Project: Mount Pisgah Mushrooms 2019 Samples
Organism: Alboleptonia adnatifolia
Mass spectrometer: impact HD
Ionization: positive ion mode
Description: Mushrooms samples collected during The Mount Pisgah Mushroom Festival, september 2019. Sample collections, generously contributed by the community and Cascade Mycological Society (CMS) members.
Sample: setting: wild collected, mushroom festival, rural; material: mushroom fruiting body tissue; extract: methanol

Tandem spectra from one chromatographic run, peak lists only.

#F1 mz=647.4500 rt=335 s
{(247.1137,3)  (275.1125,4)  (277.1270,6)  (277.2024,4)  (317.1990,3)  (333.1930,9)  (333.2291,5)  (334.2326,4)  (335.2089,38)  (336.2117,8)  (337.2235,12)  (351.2408,4)  (353.2202,3)  (547.3552,5)  (629.4385,3)  (644.4231,4)  (645.4323,16)  (647.4487,100)}

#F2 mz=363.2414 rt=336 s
{(136.0742,9)  (137.0815,4)  (149.0831,6)  (161.0845,6)  (162.0919,3)  (163.1013,6)  (178.1257,3)  (191.1345,8)  (193.1503,5)  (287.1992,6)  (290.1866,6)  (305.2101,10)  (306.2126,3)  (315.2672,4)  (343.2649,52)  (344.2680,13)  (361.2752,100)  (363.2413,7)}

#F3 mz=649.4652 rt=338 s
{(235.1140,2)  (277.2038,3)  (317.1983,3)  (335.2092,82)  (336.2134,16)  (337.2249,25)  (338.2287,4)  (353.2197,4)  (631.4559,13)  (632.4565,5)  (646.4356,7)  (646.5138,3)  (647.4496,100)  (649.4648,85)}

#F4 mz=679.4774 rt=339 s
{(335.2097,11)  (336.2126,2)  (367.2377,100)  (368.2409,22)  (369.2433,3)  (677.4601,6)  (679.4775,47)}

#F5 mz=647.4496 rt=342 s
{(235.1141,7)  (277.1281,2)  (335.2093,100)  (336.2125,20)  (337.2229,10)  (547.3577,3)  (645.4337,13)  (647.4497,56)}

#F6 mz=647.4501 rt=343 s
{(235.1146,6)  (277.1285,2)  (279.2179,3)  (333.1921,4)  (335.2090,100)  (336.2125,19)  (337.2245,23)  (338.2273,4)  (645.4348,16)  (647.4498,46)}

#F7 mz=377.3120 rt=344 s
{(157.0785,70)  (159.0940,31)  (183.0961,17)  (195.0976,31)  (197.1130,18)  (209.1136,39)  (211.1296,22)  (221.1146,18)  (223.1312,34)  (235.1323,48)  (236.1363,18)  (249.1487,71)  (250.1555,73)  (251.1626,55)  (252.1699,25)  (359.2626,16)  (375.2959,100)  (377.3109,26)}

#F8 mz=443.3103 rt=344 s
{(93.0395,18)  (107.0571,18)  (119.0589,14)  (133.0758,15)  (135.0556,25)  (138.0676,12)  (147.0925,26)  (153.0682,24)  (159.0950,11)  (162.0691,17)  (177.0703,17)  (194.0974,15)  (221.0998,100)  (222.1036,12)  (291.1204,11)  (425.3005,12)  (440.2790,12)  (441.2850,13)}

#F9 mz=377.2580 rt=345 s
{(130.9759,5)  (157.0782,9)  (209.1129,6)  (223.1309,5)  (235.1324,8)  (236.1410,6)  (249.1492,12)  (250.1558,11)  (251.1643,7)  (319.1821,4)  (328.2523,10)  (329.2556,27)  (331.2646,5)  (337.1942,10)  (338.1978,6)  (359.2621,9)  (375.2941,16)  (377.2580,100)}

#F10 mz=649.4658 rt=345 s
{(235.1143,4)  (319.2142,3)  (335.2094,81)  (336.2126,16)  (337.2253,100)  (338.2289,19)  (339.2314,2)  (631.4539,5)  (632.4587,2)  (646.4379,7)  (647.4493,36)  (649.4652,62)}

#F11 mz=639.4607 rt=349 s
{(165.1054,2)  (277.2030,11)  (278.2063,3)  (293.1989,4)  (295.2149,5)  (331.2143,100)  (332.2172,20)  (333.2205,2)  (335.2449,8)  (350.2237,32)  (351.2255,5)  (432.3052,63)  (433.3082,14)}

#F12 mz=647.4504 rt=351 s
{(195.1181,3)  (235.1152,3)  (277.1273,3)  (277.2036,4)  (279.2188,6)  (331.2133,3)  (333.1938,35)  (334.1973,6)  (335.2094,54)  (336.2133,10)  (337.2250,100)  (338.2291,18)  (353.2197,4)  (547.3577,9)  (548.3624,4)  (644.4247,3)  (645.4337,28)  (647.4507,81)}

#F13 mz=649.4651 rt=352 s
{(277.2021,2)  (317.1974,3)  (333.1938,5)  (334.1967,6)  (335.2091,53)  (336.2128,13)  (337.2244,14)  (338.2281,2)  (353.2199,6)  (547.3593,10)  (548.3622,3)  (629.4380,3)  (646.4405,10)  (647.4501,100)  (649.4621,17)}

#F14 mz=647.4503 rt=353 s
{(247.1158,9)  (277.2025,4)  (293.1231,10)  (315.1822,5)  (317.1972,4)  (333.1932,23)  (334.1954,5)  (335.2094,51)  (336.2130,10)  (337.2245,22)  (338.2275,4)  (353.2194,6)  (547.3593,7)  (627.4254,5)  (629.4337,5)  (644.4229,7)  (645.4335,44)  (647.4504,100)}

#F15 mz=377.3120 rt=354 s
{(81.0380,7)  (107.0568,9)  (149.1090,10)  (155.0635,8)  (157.0785,100)  (158.0824,12)  (159.0942,55)  (171.0952,11)  (183.0962,9)  (197.1137,12)  (211.1300,10)  (225.1472,6)  (237.1486,12)  (251.1640,18)  (252.1717,19)  (253.1789,13)  (375.2957,7)  (377.3121,79)}

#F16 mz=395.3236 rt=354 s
{(69.0361,47)  (83.0540,36)  (157.0785,100)  (159.0943,35)  (169.0796,30)  (171.0958,29)  (183.0962,36)  (195.0976,46)  (197.1131,50)  (199.1287,38)  (209.1140,51)  (211.1294,82)  (223.1307,58)  (235.1318,47)  (249.1484,68)  (250.1551,59)  (251.1636,83)  (375.2956,65)}

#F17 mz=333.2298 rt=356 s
{(81.0377,1)  (83.0535,1)  (93.0390,2)  (95.0558,4)  (121.0725,1)  (127.0055,1)  (137.1101,1)  (154.9806,1)  (159.0919,2)  (161.0381,6)  (185.0772,2)  (189.1037,1)  (203.0850,3)  (215.0945,2)  (251.0818,2)  (331.2137,14)  (331.2641,1)  (333.2299,100)}

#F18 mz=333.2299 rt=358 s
{(67.0196,5)  (81.0376,11)  (83.0527,6)  (85.0698,9)  (95.0561,24)  (97.0718,9)  (107.0593,4)  (109.0724,10)  (123.0893,7)  (133.0765,4)  (137.1055,5)  (149.1089,4)  (157.0430,4)  (171.0591,6)  (203.0889,24)  (227.1273,4)  (304.1793,5)  (333.2307,100)}

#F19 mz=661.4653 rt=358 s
{(277.2021,2)  (293.1979,3)  (317.1978,2)  (333.1957,3)  (333.2296,2)  (335.2089,9)  (336.2140,2)  (349.2258,20)  (350.2262,6)  (351.2273,1)  (367.2369,5)  (368.2417,1)  (627.4243,1)  (629.4406,2)  (643.4443,2)  (658.4398,2)  (659.4502,33)  (661.4658,100)}

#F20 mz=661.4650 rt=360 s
{(293.1985,2)  (295.2155,2)  (317.1982,3)  (333.1945,2)  (335.2097,9)  (336.2113,2)  (348.2094,1)  (349.2256,17)  (350.2279,5)  (367.2361,6)  (368.2399,2)  (627.4224,1)  (629.4404,2)  (643.4189,2)  (643.4534,1)  (658.4404,2)  (659.4505,28)  (661.4658,100)}

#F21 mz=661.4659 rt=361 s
{(177.0707,1)  (317.1987,3)  (333.1929,1)  (335.2090,7)  (336.2133,1)  (349.2256,9)  (350.2278,3)  (367.2370,7)  (368.2394,2)  (561.3740,2)  (609.4099,1)  (627.4231,3)  (629.4394,2)  (641.4402,1)  (643.4503,1)  (658.4477,2)  (659.4490,16)  (661.4658,100)}

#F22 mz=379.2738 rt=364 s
{(109.0739,10)  (152.0841,18)  (157.0790,36)  (159.0941,19)  (195.0960,13)  (209.1127,12)  (211.1301,14)  (236.1404,12)  (250.1543,10)  (251.1564,12)  (264.2165,26)  (360.2815,12)  (362.2956,100)  (363.3008,26)  (364.3096,15)  (376.3008,10)  (377.3093,37)  (379.2739,64)}

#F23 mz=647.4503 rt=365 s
{(184.0533,3)  (235.1143,15)  (236.1168,2)  (277.2037,2)  (317.1991,2)  (333.1938,4)  (335.2092,100)  (336.2125,19)  (337.2221,6)  (545.3427,4)  (547.3574,16)  (548.3622,5)  (629.4410,2)  (644.4254,4)  (645.4335,25)  (647.4498,89)}

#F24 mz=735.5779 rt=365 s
{(156.0541,10)  (184.0557,5)  (263.2218,5)  (277.2026,9)  (278.1996,7)  (293.1998,6)  (295.2151,5)  (337.2611,5)  (379.2737,40)  (380.2778,9)  (422.2836,5)  (436.3326,6)  (599.5021,36)  (687.5562,4)  (732.4816,6)  (732.5543,100)  (733.4857,16)  (733.5580,51)}

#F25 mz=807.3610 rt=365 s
{(135.0170,13)  (184.0531,100)  (247.0796,46)  (277.2008,13)  (293.1980,21)  (337.2641,9)  (359.1379,51)  (379.2736,20)  (449.2959,9)  (451.3152,11)  (467.3098,10)  (471.1935,25)  (583.2520,11)  (695.3030,8)  (804.5107,8)  (804.5544,9)  (805.5449,12)  (807.3630,27)}

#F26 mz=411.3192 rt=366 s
{(105.0417,58)  (133.0761,62)  (143.0620,63)  (145.0767,83)  (147.0934,64)  (157.0782,80)  (159.0939,64)  (171.0949,62)  (183.0967,82)  (185.1128,65)  (197.1139,94)  (199.1296,75)  (211.1279,64)  (215.1256,65)  (237.1473,70)  (249.1505,60)  (287.1878,100)  (375.2983,61)}

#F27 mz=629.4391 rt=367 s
{(235.1142,5)  (317.1977,100)  (318.2012,20)  (319.2073,3)  (335.2090,53)  (336.2132,10)  (627.4249,7)  (629.4385,62)}

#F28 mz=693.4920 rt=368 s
{(263.2222,7)  (277.2024,11)  (293.1990,5)  (295.2115,5)  (335.2096,16)  (337.2633,8)  (349.2262,21)  (350.2274,5)  (367.2375,91)  (368.2411,20)  (381.2529,83)  (382.2578,18)  (383.2605,4)  (599.5034,29)  (600.5038,6)  (690.4883,9)  (691.4751,31)  (693.4926,100)}

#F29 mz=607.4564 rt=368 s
{(99.0502,14)  (135.0916,7)  (147.0930,10)  (149.1092,10)  (151.0880,9)  (161.1114,13)  (163.0898,9)  (179.1218,22)  (195.1189,6)  (241.1781,11)  (259.1926,7)  (277.2025,100)  (278.2058,18)  (293.1983,17)  (295.2150,45)  (296.2182,9)  (604.4551,15)  (605.4539,12)}

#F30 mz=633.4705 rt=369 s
{(235.1142,13)  (317.1971,7)  (318.2004,6)  (319.2108,4)  (321.2291,66)  (322.2326,14)  (335.2092,100)  (336.2119,22)  (337.2178,4)  (353.2216,2)  (613.4393,2)  (630.4426,13)  (631.4536,31)  (633.4701,84)}

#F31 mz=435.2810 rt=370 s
{(95.0558,4)  (98.9546,9)  (102.0264,3)  (109.0727,3)  (154.9871,10)  (161.1101,4)  (173.0009,3)  (235.2015,6)  (245.2091,4)  (263.2217,3)  (337.2635,9)  (347.2593,3)  (376.2771,3)  (385.3125,13)  (386.3169,6)  (403.3248,57)  (404.3291,18)  (435.2811,100)}

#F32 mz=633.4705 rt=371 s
{(230.1585,9)  (235.1144,11)  (277.2031,3)  (317.1988,18)  (318.2015,13)  (319.2119,10)  (321.2289,49)  (322.2334,12)  (335.2086,100)  (336.2125,24)  (337.2203,6)  (353.2224,9)  (530.3472,3)  (613.4421,9)  (614.4466,4)  (630.4420,62)  (631.4532,100)  (633.4692,86)}

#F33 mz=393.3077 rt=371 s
{(157.0780,45)  (195.0973,47)  (197.1130,52)  (209.1137,81)  (211.1296,43)  (221.1156,51)  (223.1308,79)  (227.1257,76)  (235.1313,26)  (239.1280,33)  (241.1426,61)  (249.1487,76)  (250.1547,33)  (251.1628,34)  (267.1606,100)  (305.2138,36)  (375.2957,47)  (377.3121,60)}

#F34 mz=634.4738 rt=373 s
{(235.1146,8)  (277.2033,6)  (295.2136,7)  (319.2137,17)  (320.2175,4)  (321.2291,31)  (322.2339,6)  (335.2092,68)  (336.2132,13)  (337.2247,6)  (353.2209,7)  (530.3522,3)  (531.3552,9)  (613.4446,8)  (615.4591,3)  (631.4520,100)  (632.4562,45)  (634.4745,21)}

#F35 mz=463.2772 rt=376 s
{(131.0208,1)  (355.2151,35)  (356.2194,8)  (357.2226,1)  (373.2253,1)  (463.2770,100)}

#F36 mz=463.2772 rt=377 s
{(131.0229,2)  (355.2149,39)  (356.2189,9)  (357.2230,1)  (373.2269,2)  (461.3180,1)  (463.2767,100)}

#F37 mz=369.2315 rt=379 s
{(86.0665,4)  (118.0605,3)  (123.0167,4)  (137.0748,4)  (180.0558,3)  (191.1556,5)  (241.1810,3)  (268.2523,4)  (335.2179,3)  (339.2114,6)  (366.8948,4)  (367.1302,4)  (367.2012,4)  (367.2363,25)  (369.2289,100)}

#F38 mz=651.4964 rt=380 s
{(251.1101,10)  (277.2025,17)  (293.1984,16)  (295.2143,14)  (335.2105,27)  (336.2107,22)  (337.2210,7)  (339.1793,10)  (355.1771,7)  (357.1908,12)  (359.2096,8)  (369.2321,100)  (370.2366,25)  (387.2421,30)  (388.2464,8)  (622.4104,9)  (648.4535,38)  (649.4568,30)}

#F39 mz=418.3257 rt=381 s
{(84.0496,3)  (98.9546,3)  (121.0754,3)  (127.0069,4)  (135.0901,4)  (145.0806,2)  (154.9871,8)  (190.1442,3)  (263.2213,3)  (304.2513,8)  (305.2492,2)  (316.2452,4)  (354.3043,6)  (372.3167,100)  (373.3206,32)  (374.3325,5)  (416.3135,4)  (418.3262,94)}

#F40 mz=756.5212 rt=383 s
{(95.0556,2)  (135.0916,3)  (149.1091,3)  (161.1103,2)  (184.0530,27)  (261.2062,5)  (263.2220,4)  (293.1976,3)  (304.2525,2)  (306.2681,3)  (317.2360,9)  (318.2398,3)  (337.2629,7)  (597.4865,100)  (598.4904,45)  (599.4979,17)  (600.5040,4)  (738.5088,2)}

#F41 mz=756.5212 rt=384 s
{(95.0555,3)  (123.0902,3)  (135.0910,4)  (149.1086,3)  (161.1100,2)  (184.0529,28)  (243.1954,3)  (261.2070,6)  (263.2226,5)  (293.1989,6)  (304.2524,3)  (306.2671,3)  (317.2362,10)  (337.2639,6)  (597.4866,100)  (598.4904,44)  (599.4985,17)  (600.5056,5)}

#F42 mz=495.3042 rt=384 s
{(81.0383,1)  (135.0906,2)  (154.9878,3)  (163.0504,1)  (185.0743,1)  (236.1328,2)  (263.2277,2)  (337.2653,3)  (355.2155,40)  (356.2191,10)  (357.1917,1)  (359.2083,2)  (373.2288,2)  (421.2495,1)  (451.3100,1)  (453.3253,1)  (493.3177,2)  (495.3044,100)}

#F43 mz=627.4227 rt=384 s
{(277.1625,16)  (277.2022,13)  (293.1999,18)  (295.2135,13)  (317.1987,21)  (319.2135,11)  (333.1934,18)  (335.2094,88)  (336.2109,15)  (337.2243,52)  (338.2290,9)  (609.4119,9)  (611.4279,8)  (613.4526,7)  (624.0337,15)  (624.4210,53)  (625.4218,30)  (627.4235,100)}

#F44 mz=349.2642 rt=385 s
{(93.0399,9)  (95.0558,100)  (105.0413,7)  (109.0736,21)  (121.0744,11)  (123.0907,20)  (131.0608,9)  (137.1084,10)  (145.0768,19)  (147.0933,7)  (149.0723,7)  (159.0937,9)  (163.0896,7)  (173.0741,8)  (177.0693,8)  (191.0869,18)  (221.2083,13)  (317.2352,14)}

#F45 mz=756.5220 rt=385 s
{(81.0377,3)  (95.0559,3)  (135.0916,4)  (149.1080,3)  (184.0530,36)  (261.2092,4)  (263.2242,7)  (277.2020,3)  (293.1976,7)  (304.2528,5)  (317.2362,8)  (335.2460,3)  (337.2642,5)  (597.4872,100)  (598.4905,43)  (599.4985,22)  (600.5038,8)  (613.4823,4)}

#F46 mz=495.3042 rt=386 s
{(163.0503,1)  (236.1350,1)  (355.2152,58)  (356.2187,13)  (357.2225,2)  (359.2093,1)  (373.2278,2)  (418.3044,2)  (493.3309,2)  (495.3044,100)}

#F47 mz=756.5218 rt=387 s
{(95.0558,8)  (121.0747,7)  (135.0914,8)  (161.1099,8)  (179.1216,16)  (184.0530,73)  (263.2213,12)  (277.2032,40)  (295.2140,11)  (317.2358,13)  (337.2627,13)  (597.4879,100)  (598.4899,45)  (599.5010,41)  (600.5043,16)  (613.4828,98)  (614.4837,41)  (615.4901,9)}

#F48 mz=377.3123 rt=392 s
{(107.0570,6)  (142.0529,8)  (149.1088,13)  (157.0781,100)  (158.0820,13)  (159.0938,54)  (160.0978,6)  (171.0955,10)  (183.0971,6)  (197.1130,7)  (211.1297,5)  (249.1486,9)  (250.1550,7)  (251.1628,8)  (252.1715,6)  (253.1783,5)  (375.2959,17)  (377.3119,62)}

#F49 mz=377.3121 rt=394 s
{(105.0411,12)  (142.0514,8)  (149.1081,11)  (157.0786,100)  (158.0822,12)  (159.0937,45)  (171.0966,8)  (183.0964,9)  (197.1126,8)  (209.1146,9)  (211.1292,11)  (235.1311,8)  (249.1477,26)  (250.1553,17)  (251.1649,12)  (252.1722,9)  (375.2960,50)  (377.3115,59)}

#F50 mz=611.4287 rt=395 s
{(277.2041,1)  (317.1982,6)  (318.2012,1)  (319.2139,1)  (335.2090,4)  (336.2100,1)  (337.2249,1)  (355.0633,1)  (595.4348,2)  (596.4337,1)  (611.4282,100)}

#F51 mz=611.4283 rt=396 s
{(235.1159,1)  (277.2023,1)  (295.2133,1)  (317.1982,14)  (318.2011,2)  (319.2107,1)  (335.2094,4)  (336.2136,1)  (337.2261,1)  (595.4329,1)  (597.4509,1)  (611.4278,100)}

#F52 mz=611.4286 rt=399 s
{(123.0896,3)  (133.0745,3)  (147.0929,4)  (165.1057,3)  (263.2223,5)  (277.2023,12)  (278.2052,4)  (295.2139,9)  (301.2015,3)  (317.1981,20)  (318.2001,3)  (319.2133,14)  (320.2158,3)  (321.2298,3)  (335.2091,14)  (597.4478,41)  (598.4493,7)  (611.4279,100)}

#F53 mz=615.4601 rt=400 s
{(221.0966,1)  (235.1136,3)  (301.2015,1)  (302.2052,1)  (317.1969,5)  (318.2012,1)  (319.2132,1)  (320.2163,1)  (321.2296,1)  (335.2089,14)  (336.2135,3)  (597.4491,9)  (598.4511,4)  (599.4584,1)  (612.4305,3)  (613.4425,8)  (615.4593,100)}

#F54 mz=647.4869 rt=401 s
{(195.1192,2)  (277.2025,4)  (293.1976,2)  (319.2135,8)  (321.2284,6)  (349.2256,14)  (350.2271,3)  (351.2407,3)  (367.2363,5)  (544.3684,2)  (629.4744,5)  (644.4582,19)  (645.4706,100)  (647.4850,58)}

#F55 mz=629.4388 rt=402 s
{(317.1976,3)  (335.2088,4)  (336.2113,1)  (529.3478,36)  (530.3514,11)  (531.3560,2)  (611.4288,2)  (612.4330,1)  (627.4240,1)  (629.4389,100)}

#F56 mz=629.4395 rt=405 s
{(195.1187,1)  (251.1100,7)  (277.2022,2)  (279.2161,1)  (293.1978,2)  (295.2137,1)  (297.2330,1)  (317.1972,6)  (318.2034,1)  (333.1931,1)  (335.2085,6)  (489.3168,1)  (529.3458,6)  (530.3558,2)  (611.4229,1)  (626.4448,2)  (627.4302,4)  (629.4388,100)}

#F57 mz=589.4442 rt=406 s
{(133.0762,3)  (147.0934,2)  (211.1145,6)  (235.1133,30)  (236.1186,6)  (276.2552,3)  (277.2015,7)  (293.1957,2)  (317.2002,3)  (335.2088,100)  (336.2123,21)  (548.3712,3)  (586.4419,3)  (587.4306,5)  (587.5458,3)  (589.4440,57)}

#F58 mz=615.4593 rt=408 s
{(235.1141,26)  (236.1164,3)  (303.2173,10)  (317.1980,3)  (319.2150,2)  (321.2299,6)  (335.2091,100)  (336.2122,17)  (337.2190,3)  (612.4333,3)  (613.4433,58)  (615.4582,75)}

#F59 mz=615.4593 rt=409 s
{(235.1138,31)  (236.1174,4)  (303.2173,8)  (335.2088,100)  (336.2121,21)  (337.2167,3)  (613.4435,7)  (615.4585,67)}

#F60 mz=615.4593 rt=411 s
{(195.0792,9)  (235.1141,27)  (236.1181,3)  (303.2177,7)  (321.2290,3)  (335.2090,100)  (336.2123,21)  (337.2149,3)  (587.4795,3)  (612.4312,4)  (613.4400,8)  (615.4582,54)}
